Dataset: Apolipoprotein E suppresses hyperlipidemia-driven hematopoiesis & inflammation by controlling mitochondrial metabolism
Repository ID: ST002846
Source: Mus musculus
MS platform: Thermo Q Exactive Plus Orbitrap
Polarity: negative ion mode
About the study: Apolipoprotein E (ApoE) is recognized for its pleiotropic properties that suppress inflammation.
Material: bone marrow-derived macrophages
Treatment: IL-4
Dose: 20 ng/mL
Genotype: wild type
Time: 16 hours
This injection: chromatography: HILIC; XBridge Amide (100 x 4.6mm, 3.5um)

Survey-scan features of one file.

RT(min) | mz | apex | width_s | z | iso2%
13.34 | 141.1915 | 4.0e5 | 8 | - | -
13.34 | 140.8418 | 2.0e5 | 12 | - | -
13.34 | 140.8443 | 1.6e5 | 20 | - | -
13.34 | 119.1704 | 1.0e5 | 12 | - | -
13.34 | 155.2029 | 8.5e4 | 20 | - | -
13.34 | 89.1123 | 7.3e4 | 22 | - | -
13.34 | 154.9291 | 4.8e4 | 46 | - | -
13.36 | 154.9954 | 8.8e4 | 54 | - | -
13.36 | 61.0202 | 5.1e4 | 24 | - | -
13.36 | 156.9843 | 4.9e4 | 88 | - | -
13.36 | 170.0461 | 4.7e4 | 36 | - | -
13.39 | 94.9252 | 1.2e5 | 24 | - | -
13.39 | 201.1358 | 5.5e4 | 22 | - | -
13.42 | 196.0131 | 4.2e5 | 10 | - | -
13.42 | 92.9281 | 1.5e5 | 34 | - | -
13.42 | 135.0203 | 9.3e4 | 36 | - | -
13.42 | 217.9950 | 6.0e4 | 9 | - | -
13.45 | 65.0145 | 1.3e6 | 29 | - | -
13.45 | 319.0441 | 1.1e5 | 12 | - | -
13.45 | 338.0667 | 9.1e4 | 10 | - | -
13.45 | 221.0605 | 5.9e4 | 19 | - | -
13.48 | 60.0198 | 4.8e4 | 10 | - | -
13.51 | 261.0729 | 2.7e5 | 10 | - | -
13.51 | 210.9919 | 2.2e5 | 10 | - | -
13.53 | 302.0649 | 3.8e5 | 15 | 1 | -
13.53 | 356.1041 | 7.2e4 | 30 | - | -
13.53 | 289.9087 | 6.2e4 | 19 | - | -
13.56 | 231.0492 | 1.0e5 | 10 | - | -
13.59 | 184.0018 | 2.0e5 | 14 | - | -
13.59 | 140.9981 | 8.4e4 | 37 | - | -
13.62 | 274.1410 | 2.5e5 | 14 | 1 | -
13.62 | 125.9003 | 1.4e5 | 12 | - | -
13.62 | 228.9757 | 7.0e4 | 17 | - | -
13.62 | 310.9789 | 6.7e4 | 12 | - | -
13.62 | 269.0393 | 6.4e4 | 9 | - | -
13.62 | 191.0033 | 6.1e4 | 12 | - | -
13.62 | 227.2019 | 5.5e4 | 93 | - | -
13.65 | 111.0089 | 8.9e5 | 10 | 1 | -
13.65 | 247.0574 | 4.6e5 | 12 | - | -
13.65 | 273.0104 | 4.5e5 | 14 | 1 | 13
13.65 | 213.0019 | 3.1e5 | 14 | - | -
13.65 | 273.0224 | 1.9e5 | 14 | - | -
13.65 | 293.1357 | 1.3e5 | 20 | - | -
13.65 | 294.9928 | 1.3e5 | 14 | - | -
13.65 | 168.9996 | 1.2e5 | 12 | - | -
13.65 | 295.0049 | 1.1e5 | 12 | - | -
13.65 | 306.9609 | 7.5e4 | 20 | - | -
13.65 | 288.9881 | 5.6e4 | 10 | - | -
13.68 | 191.0105 | 2.3e5 | 12 | - | -
13.68 | 285.0497 | 1.2e5 | 12 | - | -
13.68 | 229.0467 | 7.1e4 | 15 | - | -
13.68 | 61.0203 | 5.5e4 | 12 | - | -
13.68 | 235.9738 | 5.4e4 | 15 | - | -
13.70 | 191.0271 | 1.8e5 | 19 | - | -
13.70 | 191.0319 | 1.0e5 | 17 | - | -
13.70 | 190.9479 | 8.3e4 | 22 | - | -
13.70 | 190.7441 | 7.9e4 | 24 | - | -
13.70 | 191.0346 | 6.8e4 | 8 | - | -
13.70 | 60.0199 | 5.5e4 | 13 | - | -
13.73 | 191.0291 | 2.6e5 | 19 | - | -
13.73 | 173.0091 | 2.4e5 | 19 | - | -
13.73 | 323.0784 | 1.1e5 | 19 | - | -
13.73 | 190.9212 | 1.1e5 | 17 | - | -
13.73 | 122.0249 | 8.2e4 | 13 | - | -
13.73 | 135.0197 | 7.4e4 | 15 | - | -
13.73 | 191.2945 | 7.4e4 | 25 | - | -
13.73 | 141.8006 | 6.9e4 | 22 | - | -
13.73 | 140.2399 | 6.6e4 | 22 | - | -
13.73 | 307.1516 | 6.2e4 | 22 | - | -
13.73 | 192.2571 | 5.8e4 | 10 | - | -
13.73 | 189.7949 | 5.8e4 | 8 | - | -
13.76 | 65.0145 | 1.2e6 | 27 | - | -
13.76 | 259.0226 | 3.7e5 | 12 | - | -
13.76 | 125.9003 | 1.3e5 | 15 | - | -
13.76 | 133.0197 | 5.4e4 | 13 | - | -
13.76 | 89.0276 | 5.0e4 | 25 | - | -
13.79 | 147.0301 | 8.4e5 | 22 | 1 | -
13.79 | 324.0835 | 3.6e5 | 19 | - | -
13.79 | 129.0196 | 2.9e5 | 25 | - | -
13.79 | 220.0327 | 1.5e5 | 17 | - | -
13.79 | 122.9854 | 1.4e5 | 19 | - | -
13.79 | 191.1174 | 9.1e4 | 10 | - | -
13.79 | 424.9777 | 5.4e4 | 15 | - | -
13.79 | 446.1911 | 4.9e4 | 48 | - | -
13.82 | 402.9958 | 4.4e5 | 20 | 1 | -
13.82 | 218.0356 | 4.3e5 | 19 | - | -
13.82 | 221.0307 | 1.9e5 | 20 | - | -
13.82 | 340.0576 | 1.2e5 | 17 | - | -
13.82 | 425.1468 | 1.1e5 | 15 | - | -
13.82 | 406.0868 | 5.4e4 | 17 | - | -
13.84 | 141.0793 | 1.2e5 | 37 | - | -
13.84 | 152.9865 | 1.0e5 | 8 | - | -
13.84 | 304.5533 | 8.4e4 | 12 | - | -
13.84 | 320.0578 | 5.4e4 | 15 | - | -
13.84 | 416.0456 | 4.9e4 | 17 | - | -
13.87 | 218.9583 | 8.7e4 | 10 | - | -
13.90 | 104.0354 | 5.3e4 | 27 | - | -
13.93 | 125.9004 | 1.4e5 | 26 | - | -
13.96 | 140.9729 | 1.0e5 | 17 | - | -
13.96 | 122.0248 | 8.0e4 | 7 | - | -
13.96 | 640.1436 | 5.2e4 | 7 | - | -
13.98 | 141.0122 | 2.7e5 | 36 | - | -
13.98 | 604.0717 | 9.7e4 | 8 | - | -
14.04 | 76.9703 | 5.9e4 | 100 | - | -
14.07 | 140.9535 | 1.2e5 | 15 | - | -
14.07 | 289.9950 | 7.4e4 | 10 | - | -
14.10 | 252.9788 | 5.1e5 | 43 | - | -
14.10 | 141.1915 | 2.8e5 | 9 | - | -
14.10 | 141.0115 | 2.7e5 | 34 | 1 | -
14.10 | 140.8444 | 1.6e5 | 15 | - | -
14.10 | 141.0632 | 1.0e5 | 24 | - | -
14.10 | 155.2030 | 8.9e4 | 17 | - | -
14.10 | 119.1703 | 8.8e4 | 20 | - | -
14.10 | 122.0248 | 7.7e4 | 10 | - | -
14.10 | 157.1959 | 4.9e4 | 12 | - | -
14.13 | 298.0827 | 1.3e5 | 16 | 2 | -
14.13 | 118.8993 | 6.0e4 | 112 | - | -
14.16 | 597.1736 | 1.4e5 | 16 | 1 | -
14.18 | 293.0287 | 9.1e4 | 36 | - | -
14.21 | 464.0989 | 1.5e5 | 12 | - | -
14.24 | 122.0248 | 7.5e4 | 10 | - | -
14.24 | 140.9983 | 5.7e4 | 69 | - | -
14.24 | 261.0617 | 4.9e4 | 10 | - | -
14.27 | 425.0819 | 8.3e4 | 9 | - | -
14.27 | 346.8796 | 6.2e4 | 34 | - | -
14.27 | 366.8870 | 4.8e4 | 38 | - | -
14.30 | 395.5497 | 1.7e5 | 12 | 2 | -
14.30 | 289.0101 | 1.6e5 | 9 | - | -
14.30 | 140.8420 | 1.5e5 | 10 | - | -
14.30 | 579.0290 | 1.2e5 | 10 | - | -
14.30 | 300.0013 | 9.2e4 | 9 | - | -
14.33 | 328.9595 | 2.1e5 | 38 | 1 | 47
14.33 | 310.9024 | 1.5e5 | 36 | - | -
14.33 | 402.0118 | 1.2e5 | 24 | - | -
14.33 | 141.0808 | 1.0e5 | 29 | - | -
14.33 | 233.9244 | 9.4e4 | 44 | - | -
14.33 | 254.9614 | 6.1e4 | 46 | - | -
14.33 | 370.8695 | 5.4e4 | 34 | - | -
14.36 | 125.9001 | 1.4e5 | 22 | - | -
14.36 | 319.0083 | 1.2e5 | 43 | - | -
14.36 | 135.0200 | 6.8e4 | 56 | - | -
14.44 | 141.0368 | 5.1e4 | 34 | - | -
14.44 | 278.0007 | 4.8e4 | 99 | - | -
14.47 | 241.0598 | 8.1e4 | 13 | - | -
14.50 | 286.9122 | 9.7e5 | 43 | - | -
14.50 | 288.9092 | 3.8e5 | 43 | - | -
14.50 | 268.9016 | 1.6e5 | 44 | - | -
14.50 | 212.9286 | 1.5e5 | 64 | - | -
14.50 | 287.9117 | 1.4e5 | 43 | - | -
14.50 | 364.8901 | 1.2e5 | 38 | - | -
14.50 | 272.8833 | 1.1e5 | 63 | - | -
14.50 | 289.9088 | 6.2e4 | 41 | - | -
14.50 | 187.1203 | 6.1e4 | 19 | - | -
14.50 | 154.8007 | 4.9e4 | 44 | - | -
14.53 | 116.9287 | 7.5e5 | 8 | - | -
14.53 | 131.0905 | 2.0e5 | 8 | - | -
14.53 | 258.1825 | 7.1e4 | 20 | - | -
14.53 | 423.0308 | 6.4e4 | 22 | - | -
14.53 | 131.0775 | 5.6e4 | 8 | - | -
14.56 | 136.8918 | 4.3e5 | 20 | - | -
14.56 | 189.0408 | 4.3e5 | 12 | - | -
14.56 | 247.0462 | 2.4e5 | 8 | - | -
14.56 | 295.0100 | 1.8e5 | 8 | - | -
14.56 | 442.0179 | 1.3e5 | 13 | - | -
14.56 | 125.9003 | 1.3e5 | 18 | - | -
14.56 | 207.0298 | 1.1e5 | 10 | - | -
14.56 | 299.0069 | 1.0e5 | 22 | - | -
14.56 | 329.5208 | 8.8e4 | 10 | - | -
14.56 | 255.1078 | 6.5e4 | 23 | - | -
14.56 | 141.0273 | 5.9e4 | 22 | - | -
14.56 | 301.9765 | 5.7e4 | 17 | - | -
14.56 | 281.4640 | 5.7e4 | 18 | - | -
14.56 | 132.0798 | 5.4e4 | 27 | - | -
14.58 | 293.4861 | 1.1e6 | 18 | 2 | -
14.58 | 426.0230 | 1.0e6 | 23 | 1 | -
14.58 | 263.4755 | 1.0e6 | 20 | 2 | -
14.58 | 527.9711 | 7.3e5 | 25 | - | -
14.58 | 147.0301 | 5.2e5 | 20 | 1 | -
14.58 | 587.9807 | 4.8e5 | 22 | 1 | 18
14.58 | 301.4750 | 3.6e5 | 17 | - | -
14.58 | 516.9736 | 3.6e5 | 17 | 2 | -
14.58 | 311.4696 | 3.3e5 | 20 | 2 | -
14.58 | 543.9443 | 3.3e5 | 25 | - | -
14.58 | 213.0858 | 2.7e5 | 22 | - | -
14.58 | 163.0251 | 2.1e5 | 17 | - | -
14.58 | 161.0093 | 1.9e5 | 13 | - | -
14.58 | 173.0090 | 1.8e5 | 13 | - | -
14.58 | 264.4738 | 1.3e5 | 20 | - | -
14.58 | 528.4648 | 1.3e5 | 10 | - | -
14.58 | 283.0289 | 1.1e5 | 27 | - | -
14.58 | 149.0093 | 1.1e5 | 17 | - | -
14.58 | 229.0598 | 9.6e4 | 25 | - | -
14.58 | 524.9624 | 9.3e4 | 17 | - | -
14.58 | 625.9394 | 9.0e4 | 20 | - | -
14.58 | 204.9990 | 8.4e4 | 8 | - | -
14.58 | 549.9525 | 8.3e4 | 23 | - | -
14.58 | 321.5086 | 8.1e4 | 18 | - | -
14.58 | 295.0465 | 8.1e4 | 7 | - | -
14.58 | 565.9282 | 6.5e4 | 25 | - | -
14.58 | 190.9207 | 6.4e4 | 12 | - | -
14.58 | 538.9550 | 6.3e4 | 18 | - | -
14.58 | 245.0305 | 5.0e4 | 10 | - | -
14.61 | 78.9593 | 1.0e6 | 12 | - | -
14.61 | 252.4908 | 9.1e5 | 20 | - | -
14.61 | 111.0089 | 6.8e5 | 13 | 1 | -
14.61 | 175.0250 | 3.4e5 | 15 | - | -
14.61 | 129.0196 | 3.1e5 | 22 | - | -
14.61 | 145.0144 | 2.5e5 | 18 | - | -
14.61 | 205.0355 | 2.2e5 | 15 | - | -
14.61 | 227.0708 | 1.7e5 | 23 | - | -
14.61 | 294.4849 | 1.7e5 | 18 | - | -
14.61 | 535.9533 | 1.6e5 | 20 | - | -
14.61 | 277.5695 | 1.3e5 | 12 | - | -
14.61 | 252.9926 | 1.2e5 | 18 | - | -
14.61 | 609.9640 | 1.1e5 | 22 | - | -
14.61 | 263.0411 | 1.1e5 | 12 | - | -
14.61 | 277.0567 | 9.9e4 | 10 | - | -
14.61 | 207.0149 | 9.4e4 | 12 | - | -
14.61 | 351.4577 | 6.5e4 | 18 | - | -
14.61 | 603.9580 | 6.3e4 | 17 | - | -
14.61 | 215.0201 | 6.2e4 | 8 | - | -
14.61 | 176.9814 | 5.9e4 | 27 | - | -
14.61 | 235.9739 | 5.8e4 | 38 | - | -
14.64 | 191.0109 | 1.9e5 | 12 | - | -
14.64 | 143.0351 | 1.7e5 | 15 | - | -
14.64 | 556.1474 | 1.6e5 | 13 | 1 | -
14.64 | 236.9925 | 8.3e4 | 25 | - | -
14.64 | 219.0513 | 7.7e4 | 13 | - | -
14.64 | 132.9004 | 6.4e4 | 18 | - | -
14.64 | 235.0460 | 6.2e4 | 17 | - | -
14.64 | 249.0255 | 6.1e4 | 8 | - | -
14.64 | 174.0409 | 5.9e4 | 15 | - | -
14.67 | 231.0147 | 2.5e5 | 10 | - | -
14.67 | 191.2953 | 1.5e5 | 8 | - | -
14.67 | 118.9988 | 9.7e4 | 15 | - | -
14.67 | 125.0246 | 9.1e4 | 13 | - | -
14.67 | 190.7442 | 6.8e4 | 10 | - | -
14.67 | 133.0092 | 6.1e4 | 17 | - | -
14.67 | 137.8921 | 5.3e4 | 20 | - | -
14.67 | 177.0043 | 4.7e4 | 10 | - | -
14.69 | 194.9061 | 1.2e6 | 22 | - | -
14.69 | 350.4584 | 2.0e5 | 22 | 2 | -
14.69 | 195.9061 | 2.0e5 | 22 | - | -
14.69 | 135.8949 | 1.6e5 | 20 | - | -
14.69 | 187.0251 | 9.6e4 | 15 | - | -
14.69 | 122.0249 | 9.5e4 | 79 | - | -
14.69 | 528.9745 | 8.6e4 | 27 | - | -
14.69 | 546.9439 | 7.8e4 | 20 | - | -
14.69 | 196.9034 | 5.7e4 | 18 | - | -
14.69 | 133.0196 | 5.3e4 | 23 | - | -
14.69 | 157.0144 | 4.8e4 | 10 | - | -
14.69 | 191.1174 | 4.7e4 | 12 | - | -
14.72 | 742.0726 | 3.0e5 | 10 | 1 | -
14.72 | 192.9116 | 7.5e4 | 20 | - | -
14.72 | 380.4421 | 5.7e4 | 22 | - | -
14.75 | 209.9344 | 5.7e5 | 68 | 1 | 35
14.75 | 235.9538 | 1.1e5 | 32 | - | -
14.75 | 281.0306 | 9.9e4 | 12 | - | -
14.78 | 288.9092 | 4.2e5 | 15 | - | -
14.78 | 318.5122 | 2.0e5 | 10 | - | -
14.78 | 154.9957 | 1.1e5 | 128 | - | -
14.78 | 364.8901 | 1.0e5 | 13 | - | -
14.80 | 286.9122 | 9.4e5 | 13 | - | -
14.80 | 268.9016 | 1.4e5 | 13 | - | -
14.80 | 287.9118 | 1.3e5 | 15 | - | -
14.80 | 270.8984 | 6.7e4 | 12 | - | -
14.80 | 203.0568 | 6.7e4 | 38 | - | -
14.80 | 366.8872 | 4.7e4 | 12 | - | -
14.83 | 250.9818 | 1.0e6 | 15 | - | -
14.83 | 328.9594 | 1.3e5 | 13 | - | -
14.86 | 145.0922 | 1.3e5 | 10 | - | -
14.86 | 145.1635 | 6.6e4 | 20 | - | -
14.86 | 303.0879 | 5.6e4 | 12 | - | -
14.86 | 145.1457 | 5.3e4 | 18 | - | -
14.89 | 227.1016 | 5.3e5 | 25 | 1 | -
14.89 | 243.0755 | 2.2e5 | 27 | - | -
14.89 | 319.0641 | 1.1e5 | 12 | - | -
14.89 | 146.0956 | 1.0e5 | 22 | - | -
14.89 | 283.1333 | 6.7e4 | 22 | - | -
14.92 | 241.0864 | 4.8e5 | 22 | - | -
14.92 | 145.1044 | 1.4e5 | 20 | - | -
14.92 | 125.9003 | 1.1e5 | 15 | - | -
14.92 | 145.0328 | 6.6e4 | 25 | - | -
14.92 | 554.1254 | 6.1e4 | 10 | - | -
14.92 | 588.5346 | 5.5e4 | 12 | - | -
14.92 | 145.1648 | 4.7e4 | 23 | - | -
14.94 | 145.1033 | 1.2e5 | 22 | - | -
14.94 | 327.0510 | 7.1e4 | 10 | - | -
14.94 | 222.0986 | 4.8e4 | 17 | - | -
14.97 | 316.0613 | 1.9e5 | 10 | 2 | -
14.97 | 263.0411 | 1.4e5 | 7 | - | -
14.97 | 145.0929 | 1.3e5 | 23 | - | -
14.97 | 205.0355 | 1.2e5 | 12 | - | -
14.97 | 233.9785 | 1.2e5 | 30 | - | -
14.97 | 577.5434 | 8.7e4 | 8 | - | -
14.97 | 233.0306 | 7.7e4 | 7 | - | -
14.97 | 205.0145 | 7.1e4 | 7 | - | -
14.97 | 580.5479 | 6.6e4 | 13 | - | -
14.97 | 275.0263 | 6.5e4 | 10 | - | -
14.97 | 175.9536 | 5.5e4 | 10 | - | -
14.97 | 145.1062 | 5.3e4 | 13 | - | -
15.00 | 306.0664 | 1.0e6 | 10 | 2 | -
15.00 | 633.1303 | 8.2e5 | 10 | 1 | 9
15.00 | 134.0474 | 7.2e5 | 47 | 1 | -
15.00 | 174.9543 | 5.7e5 | 10 | - | -
15.00 | 111.0089 | 5.0e5 | 10 | - | -
15.00 | 649.1038 | 4.8e5 | 10 | 1 | 16
15.00 | 112.0406 | 4.6e5 | 13 | - | -
15.00 | 190.0182 | 4.0e5 | 10 | - | -
15.00 | 67.9078 | 3.5e5 | 8 | - | -
15.00 | 257.0157 | 3.4e5 | 8 | - | -
15.00 | 221.0308 | 3.3e5 | 8 | - | -
15.00 | 67.9068 | 2.0e5 | 8 | - | -
15.00 | 197.9941 | 1.8e5 | 10 | - | -
15.00 | 569.5541 | 1.8e5 | 12 | 2 | -
15.00 | 88.9884 | 1.5e5 | 12 | - | -
15.00 | 149.0094 | 1.3e5 | 10 | - | -
15.00 | 655.1120 | 1.2e5 | 13 | - | -
15.00 | 324.0423 | 1.2e5 | 10 | - | -
15.00 | 671.0860 | 1.2e5 | 12 | - | -
15.00 | 173.0091 | 1.1e5 | 10 | - | -
15.00 | 380.0161 | 8.3e4 | 17 | - | -
15.00 | 343.0528 | 8.0e4 | 10 | - | -
15.00 | 652.1057 | 6.3e4 | 8 | - | -
15.00 | 267.0544 | 6.3e4 | 20 | - | -
15.00 | 76.9702 | 6.0e4 | 47 | - | -
15.00 | 178.9840 | 5.4e4 | 7 | - | -
15.03 | 140.0121 | 1.0e6 | 87 | - | -
15.03 | 159.1141 | 1.5e5 | 20 | - | -
15.03 | 316.0534 | 8.2e4 | 10 | - | -
15.03 | 174.0411 | 6.1e4 | 10 | - | -
15.03 | 141.0810 | 6.0e4 | 28 | - | -
15.03 | 187.1343 | 5.3e4 | 37 | - | -
15.03 | 130.0414 | 4.9e4 | 50 | - | -
15.03 | 235.0462 | 4.8e4 | 10 | - | -
15.08 | 388.5416 | 1.2e5 | 10 | - | -
15.08 | 135.0204 | 8.0e4 | 56 | - | -
15.11 | 125.9001 | 1.1e5 | 15 | - | -
15.19 | 158.9255 | 7.9e4 | 17 | - | -
15.22 | 141.0119 | 1.5e5 | 62 | - | -
15.22 | 60.0198 | 4.8e4 | 25 | - | -
15.25 | 546.0749 | 1.3e5 | 8 | - | -
15.25 | 465.9832 | 7.2e4 | 14 | - | -
15.28 | 535.0848 | 4.6e5 | 10 | 2 | -
15.31 | 386.0960 | 4.5e5 | 12 | 2 | -
15.31 | 397.0871 | 6.4e4 | 10 | - | -
15.39 | 241.4792 | 8.2e4 | 15 | - | -
15.39 | 252.9991 | 7.4e4 | 10 | - | -
15.39 | 338.9446 | 6.7e4 | 14 | - | -
15.39 | 282.9712 | 6.1e4 | 14 | - | -
15.39 | 161.0093 | 5.1e4 | 12 | - | -
15.39 | 278.0108 | 4.8e4 | 58 | - | -
15.42 | 402.9958 | 1.1e6 | 15 | 1 | -
15.42 | 78.9594 | 9.6e5 | 15 | - | -
15.42 | 116.9287 | 9.0e5 | 64 | - | -
15.42 | 240.9773 | 6.8e5 | 14 | - | -
15.42 | 281.9725 | 5.5e5 | 15 | 2 | -
15.42 | 362.0853 | 4.9e5 | 9 | 2 | -
15.42 | 251.9620 | 3.8e5 | 12 | 2 | -
15.42 | 504.9439 | 3.2e5 | 14 | - | -
15.42 | 307.1515 | 2.9e5 | 19 | - | -
15.42 | 520.9176 | 1.8e5 | 17 | - | -
15.42 | 564.9538 | 1.6e5 | 12 | 1 | -
15.42 | 289.9611 | 1.3e5 | 12 | - | -
15.42 | 154.9956 | 1.1e5 | 39 | - | -
15.42 | 175.0250 | 1.1e5 | 14 | - | -
15.42 | 306.0773 | 7.5e4 | 36 | - | -
15.42 | 493.9470 | 7.3e4 | 7 | - | -
15.42 | 542.8995 | 7.1e4 | 14 | - | -
15.42 | 208.9246 | 6.3e4 | 65 | - | -
15.42 | 137.8921 | 5.4e4 | 54 | - | -
15.42 | 526.9256 | 5.2e4 | 15 | - | -
15.42 | 299.9558 | 5.0e4 | 17 | - | -
15.42 | 586.9351 | 4.8e4 | 15 | - | -
15.45 | 222.9683 | 6.1e4 | 22 | - | -
15.45 | 269.9502 | 4.9e4 | 15 | - | -
15.45 | 373.0760 | 4.8e4 | 9 | - | -
15.53 | 141.0624 | 6.4e4 | 79 | - | -
15.56 | 154.9960 | 9.4e4 | 37 | - | -
15.62 | 125.9003 | 1.3e5 | 32 | - | -
15.68 | 141.1920 | 1.4e5 | 9 | - | -
15.68 | 155.2035 | 8.1e4 | 9 | - | -
15.68 | 119.1706 | 6.8e4 | 9 | - | -
15.68 | 89.1124 | 5.7e4 | 7 | - | -
15.68 | 118.8989 | 4.9e4 | 9 | - | -
15.71 | 141.0118 | 1.5e5 | 17 | - | -
15.71 | 140.8441 | 1.0e5 | 7 | - | -
15.71 | 76.9703 | 5.4e4 | 29 | - | -
15.71 | 154.8026 | 5.2e4 | 5 | - | -
15.73 | 141.0248 | 6.7e4 | 48 | - | -
15.76 | 154.9956 | 9.3e4 | 40 | - | -
15.82 | 125.9002 | 1.1e5 | 9 | - | -
15.82 | 119.0316 | 7.3e4 | 77 | - | -
15.88 | 122.0247 | 6.2e4 | 17 | - | -
15.94 | 481.9781 | 4.0e5 | 14 | 1 | -
15.94 | 338.9895 | 3.3e5 | 40 | - | -
15.94 | 281.4805 | 2.1e5 | 14 | 2 | -
15.94 | 402.0118 | 1.9e5 | 14 | - | -
15.94 | 240.4853 | 1.0e5 | 12 | - | -
15.94 | 141.0804 | 7.2e4 | 35 | - | -
